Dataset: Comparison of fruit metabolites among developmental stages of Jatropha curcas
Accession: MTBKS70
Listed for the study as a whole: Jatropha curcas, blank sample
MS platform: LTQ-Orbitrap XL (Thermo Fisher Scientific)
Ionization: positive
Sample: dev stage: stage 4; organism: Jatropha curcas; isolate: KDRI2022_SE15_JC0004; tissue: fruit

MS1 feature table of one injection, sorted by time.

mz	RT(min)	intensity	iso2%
725.208	17.06	1.2e5	-
102.013	17.06	6.4e4	-
1322.415	17.06	5.2e4	-
405.212	17.09	6.2e4	-
530.282	17.09	4.2e4	-
1013.272	17.12	3.8e5	15
599.161	17.12	2.7e5	-
316.061	17.12	1.7e5	-
581.150	17.12	9.4e4	-
245.150	17.12	6.8e4	-
160.550	17.12	6.2e4	-
311.082	17.12	4.8e4	-
180.160	17.15	2.6e5	-
673.341	17.15	2.0e5	-
419.153	17.15	1.5e5	-
361.149	17.15	1.2e5	-
206.094	17.15	1.2e5	-
467.134	17.15	1.1e5	-
421.129	17.15	1.1e5	-
1157.315	17.15	9.0e4	-
442.228	17.15	9.0e4	-
435.126	17.15	8.2e4	-
152.128	17.15	7.4e4	-
157.084	17.15	4.8e4	-
337.174	17.15	4.4e4	-
404.182	17.17	3.5e5	-
295.165	17.17	5.6e4	-
1217.363	17.17	4.6e4	-
205.092	17.20	3.3e5	-
205.087	17.20	2.2e5	-
803.252	17.20	1.9e5	-
281.113	17.20	1.0e5	-
205.114	17.20	9.2e4	-
731.339	17.20	8.1e4	-
332.149	17.20	7.1e4	-
205.077	17.20	6.3e4	-
205.056	17.20	6.1e4	-
205.078	17.20	5.6e4	-
339.192	17.20	5.2e4	-
205.116	17.20	4.8e4	-
